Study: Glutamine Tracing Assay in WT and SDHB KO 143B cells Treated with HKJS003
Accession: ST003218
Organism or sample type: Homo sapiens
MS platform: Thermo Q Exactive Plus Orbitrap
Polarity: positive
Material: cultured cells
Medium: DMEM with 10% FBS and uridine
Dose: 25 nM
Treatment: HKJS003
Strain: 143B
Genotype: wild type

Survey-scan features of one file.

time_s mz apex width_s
194 167.016 4.9e4 126
194 520.333 3.1e4 18
194 244.264 3.0e4 20
194 134.081 3.0e4 29
194 571.462 2.8e4 42
194 155.107 2.7e4 13
195 181.109 2.7e5 20
195 299.094 1.6e5 26
195 218.081 9.4e4 9
195 302.085 4.5e4 9
195 538.390 4.3e4 28
195 395.356 3.2e4 102
195 283.122 3.2e4 7
195 198.149 2.8e4 22
195 150.103 2.2e4 18
195 170.129 2.2e4 19
197 279.091 3.3e5 12
197 192.069 4.5e4 15
197 663.454 3.6e4 53
197 161.096 3.1e4 34
197 185.117 2.7e4 34
197 80.021 2.4e4 15
197 184.181 2.3e4 29
198 146.060 1.7e5 10
198 120.048 9.5e4 15
198 177.113 3.5e4 54
200 105.045 1.0e5 16
200 178.115 9.3e4 55
200 144.066 7.7e4 19
200 355.063 6.9e4 12
200 119.049 6.3e4 66
200 119.086 5.1e4 131
200 164.082 4.0e4 7
200 150.059 3.7e4 12
200 527.435 3.5e4 63
200 192.175 3.5e4 92
200 201.160 3.1e4 53
200 164.120 3.1e4 51
200 121.102 2.2e4 12
201 124.053 4.0e4 9
201 600.468 2.5e4 13
201 135.081 2.3e4 31
202 237.135 6.5e4 13
202 130.154 6.2e4 39
202 132.081 5.5e4 79
202 508.343 3.2e4 79
202 399.027 2.6e4 9
202 149.096 2.1e4 16
204 97.040 1.7e5 10
204 139.098 8.7e4 13
204 132.166 5.0e4 82
204 148.994 3.8e4 53
204 72.045 3.3e4 54
204 206.190 3.2e4 41
204 182.118 2.6e4 10
204 205.137 2.2e4 12
204 215.139 2.1e4 9
205 178.133 4.5e4 79
205 118.091 4.2e4 32
205 220.170 3.0e4 53
205 678.479 2.9e4 73
205 200.165 2.2e4 7
205 133.100 2.1e4 10
207 170.093 1.4e5 19
207 148.043 1.4e5 16
207 168.090 1.2e5 13
207 178.116 7.4e4 26
207 178.129 7.3e4 48
207 198.017 3.6e4 13
207 149.082 3.4e4 45
207 170.129 3.2e4 26
207 160.097 3.2e4 53
207 251.201 3.1e4 67
207 198.113 3.0e4 19
207 122.085 2.8e4 32
207 102.067 2.5e4 13
207 248.237 2.4e4 22
207 158.165 2.3e4 15
208 512.416 4.3e4 112
208 97.065 2.5e4 34
210 91.055 2.7e5 16
210 590.427 3.4e4 22
210 168.102 3.3e4 77
210 78.956 3.1e4 67
210 156.113 2.9e4 29
210 214.099 2.8e4 19
210 165.102 2.8e4 20
210 120.066 2.7e4 19
210 340.394 2.2e4 7
210 125.096 2.2e4 13
210 204.087 2.0e4 10
211 188.092 4.5e4 25
211 152.017 3.3e4 64
211 188.129 2.8e4 12
211 324.217 2.6e4 20
211 237.185 2.5e4 19
211 200.128 2.4e4 16
213 167.118 3.3e4 53
213 255.232 2.5e4 15
214 456.126 1.1e5 22
214 220.206 2.9e4 69
214 193.109 2.8e4 19
214 130.166 2.8e4 28
214 363.311 2.7e4 9
214 115.095 2.4e4 23
214 184.133 2.4e4 19
214 244.264 2.4e4 16
216 91.055 2.7e5 23
216 178.131 8.8e4 61
216 178.116 6.4e4 29
216 118.091 4.4e4 10
216 178.106 2.6e4 15
216 761.220 2.5e4 31
217 196.133 7.5e4 64
217 147.055 3.2e4 50
219 135.081 2.6e4 15
220 179.120 5.8e4 66
220 252.109 4.9e4 31
220 121.101 2.5e4 9
220 520.333 2.4e4 15
221 708.512 3.8e4 80
223 121.040 2.7e5 18
223 319.055 2.5e4 22
223 153.077 2.3e4 15
223 502.374 2.2e4 9
224 137.082 3.6e4 29
224 172.146 2.6e4 35
224 107.086 2.5e4 16
224 168.077 2.2e4 9
226 139.050 2.5e5 22
226 133.080 2.7e4 19
226 188.129 2.6e4 13
226 251.201 2.2e4 6
226 200.165 1.9e4 10
226 256.176 1.8e4 12
226 205.137 1.8e4 10
227 208.133 3.7e4 86
227 351.330 3.4e4 29
227 182.118 3.4e4 44
227 123.117 2.5e4 19
227 102.055 2.2e4 10
227 198.186 2.2e4 13
229 244.155 9.8e4 25
229 141.066 3.5e4 54
229 166.975 3.1e4 25
229 571.462 2.7e4 23
229 363.310 2.7e4 13
229 198.017 2.5e4 13
230 222.112 3.8e4 34
230 120.056 3.8e4 19
230 527.435 3.6e4 49
230 180.138 3.2e4 71
230 265.109 3.1e4 17
230 130.050 3.0e4 10
230 100.040 3.0e4 57
230 81.070 2.6e4 58
230 412.189 2.5e4 41
232 196.078 1.2e5 15
232 124.040 4.3e4 20
232 195.081 3.8e4 7
232 168.138 3.5e4 124
232 177.139 3.2e4 82
232 772.620 2.4e4 20
233 171.078 8.1e4 16
233 274.055 5.3e4 16
233 118.091 4.2e4 15
233 185.165 3.4e4 73
235 124.076 1.9e5 16
235 229.155 5.6e4 35
235 106.066 3.6e4 31
235 663.454 3.2e4 23
235 123.092 2.7e4 44
235 107.071 2.7e4 34
235 227.201 2.6e4 10
236 230.248 4.4e4 35
236 280.163 3.2e4 35
236 170.154 3.0e4 35
236 193.098 2.7e4 10
236 122.060 2.7e4 20
236 149.096 2.5e4 12
236 192.102 1.9e4 10
237 289.274 4.4e4 107
237 186.222 3.6e4 35
237 538.390 2.9e4 44
237 244.191 2.4e4 63
237 285.181 2.3e4 12
239 167.082 4.1e4 70
239 163.112 3.4e4 68
239 169.097 3.1e4 45
239 137.082 2.8e4 15
239 314.269 2.7e4 25
239 125.096 2.1e4 7
240 130.154 5.6e4 29
240 201.160 2.6e4 25
240 133.100 2.3e4 13
240 115.095 2.2e4 16
242 162.055 6.4e4 12
242 212.033 4.3e4 66
242 188.111 3.1e4 128
242 537.395 2.9e4 18
242 156.150 2.5e4 15
243 150.113 1.7e5 20
243 101.060 3.4e4 19
243 615.487 3.1e4 41
243 237.185 2.2e4 22
243 202.144 2.1e4 18
245 198.113 3.2e4 9
245 189.123 3.2e4 23
245 406.263 2.7e4 39
245 319.055 2.4e4 16
245 611.186 2.3e4 23
245 358.234 2.3e4 19
245 89.055 2.1e4 22
245 168.069 2.0e4 7
246 236.168 1.1e5 19
246 156.999 6.6e4 12
246 151.062 3.8e4 22
246 398.174 3.5e4 54
246 113.060 3.3e4 29
246 113.035 3.3e4 10
246 178.159 3.2e4 9
246 324.217 3.0e4 22
246 214.099 2.9e4 9
246 222.149 2.5e4 55
246 170.129 2.5e4 13
246 520.334 2.3e4 10
246 140.118 2.2e4 19
246 123.117 2.0e4 13
246 126.078 1.9e4 9
248 75.094 4.1e4 130
248 385.178 3.5e4 71
248 88.079 2.6e4 13
248 373.121 2.5e4 23
248 107.086 2.1e4 13
249 130.164 6.2e4 32
249 182.165 2.6e4 22
251 264.125 4.8e4 141
251 206.118 4.5e4 73
251 269.161 4.0e4 25
251 159.100 3.4e4 122
251 387.137 2.6e4 13
251 571.462 2.4e4 18
251 216.160 2.1e4 39
251 397.139 2.1e4 16
251 722.505 2.0e4 7
252 335.106 2.0e5 25
252 114.055 4.0e4 54
252 200.165 3.0e4 18
252 120.066 2.7e4 35
252 219.134 2.6e4 22
252 761.221 2.2e4 10
254 144.928 1.4e5 79
254 172.043 2.3e4 23
254 96.064 2.3e4 16
255 130.154 5.3e4 26
255 188.129 3.2e4 23
255 117.066 2.9e4 22
255 97.992 2.9e4 19
255 133.064 2.8e4 9
255 718.575 2.8e4 17
255 230.175 2.6e4 29
255 160.901 2.4e4 9
256 269.101 2.0e5 17
256 273.060 2.2e4 13
258 271.095 1.5e5 16
258 272.092 6.9e4 16
258 251.078 5.7e4 13
258 105.111 4.3e4 10
258 141.051 4.2e4 95
258 113.060 3.8e4 26
258 167.118 3.4e4 29
258 151.035 2.9e4 32
258 184.133 2.8e4 32
258 172.147 2.4e4 12
258 203.184 2.2e4 10
258 192.102 1.9e4 10
259 130.155 6.0e4 13
259 118.083 4.9e4 17
259 266.080 4.7e4 17
259 663.454 4.0e4 18
259 197.129 4.0e4 25
259 372.244 3.8e4 41
259 143.118 3.5e4 90
259 185.129 3.5e4 58
259 590.427 3.2e4 13
259 363.311 2.6e4 29
259 168.113 2.6e4 13
259 175.090 2.2e4 23
259 209.165 2.1e4 20
261 260.072 1.2e5 19
261 140.038 5.0e4 17
261 156.113 2.6e4 16
261 156.150 2.4e4 16
261 259.191 2.2e4 15
262 349.060 3.5e4 23
262 205.086 3.0e4 55
264 134.027 1.6e5 15
264 267.174 1.5e5 19
264 140.070 4.7e4 23
264 257.113 3.1e4 13
264 214.180 3.0e4 41
264 206.191 3.0e4 45
265 137.108 3.5e4 10
265 104.037 3.4e4 133
265 165.068 3.4e4 33
265 351.330 3.1e4 26
265 134.081 3.1e4 23
265 113.048 2.8e4 7
265 133.080 2.7e4 16
265 176.107 2.5e4 25
265 148.994 2.0e4 12
267 556.442 3.7e4 63
267 106.087 3.4e4 89
267 248.237 2.9e4 30
267 220.096 2.9e4 13
267 165.102 2.8e4 45
267 211.133 2.6e4 10
267 101.060 2.4e4 9
268 220.140 6.0e4 16
268 72.045 4.8e4 49
268 118.082 4.8e4 38
268 269.248 4.1e4 117
268 137.082 3.6e4 29
268 199.133 3.6e4 74
268 210.113 3.0e4 45
268 133.086 2.5e4 9
270 221.116 1.8e5 14
270 141.114 1.6e5 39
270 461.211 1.1e5 13
270 483.193 8.5e4 16
270 174.113 6.8e4 23
270 87.056 4.2e4 146
270 475.170 4.0e4 22
270 453.188 4.0e4 19
270 323.096 3.3e4 12
270 155.082 3.2e4 25
270 226.180 3.0e4 22
270 214.099 2.9e4 16
271 264.082 3.4e5 23
271 324.092 1.3e5 17
271 280.056 9.6e4 20
271 105.045 9.4e4 55
271 505.175 6.2e4 19
271 283.114 5.4e4 20
271 144.175 5.2e4 134
271 304.075 4.6e4 26
271 346.074 4.5e4 25
271 160.097 4.5e4 48
271 153.091 3.8e4 147
271 180.067 3.6e4 29
271 590.427 3.4e4 7
271 663.453 3.4e4 19
271 124.112 2.7e4 22
271 122.060 2.6e4 9
271 163.123 2.6e4 9
271 165.114 2.5e4 16
272 90.056 2.6e5 22
272 353.117 2.4e5 29
272 258.074 2.3e5 26
272 246.114 1.2e5 16
272 369.150 7.2e4 20
272 207.018 5.7e4 140
272 98.024 4.1e4 19
272 116.035 3.9e4 19
272 286.064 3.8e4 19
272 177.114 3.8e4 107
272 169.097 3.2e4 32
272 532.412 2.9e4 23
272 120.056 2.9e4 13
274 152.071 2.8e5 17
274 220.129 2.6e5 19
274 137.059 1.4e5 14
274 193.098 1.3e5 16
274 209.104 8.2e4 17
274 139.053 7.5e4 14
274 130.164 5.9e4 13
274 124.041 5.0e4 54
274 439.383 4.9e4 58
274 220.097 4.0e4 14
274 208.133 3.7e4 42
274 188.129 3.4e4 14
274 147.055 3.2e4 7
274 97.065 3.1e4 33
274 256.175 2.3e4 10
275 168.102 3.7e4 35
275 223.169 3.3e4 140
275 140.050 3.1e4 12
275 576.259 2.9e4 9
275 185.117 2.8e4 7
275 212.033 2.8e4 9
277 155.118 5.6e4 130
277 83.086 3.8e4 19
277 227.200 3.8e4 10
277 149.082 3.3e4 26
277 556.442 2.7e4 9
278 143.154 1.1e5 27
278 483.409 4.4e4 122
278 150.055 3.8e4 16
278 180.077 3.6e4 17
278 319.284 3.6e4 133
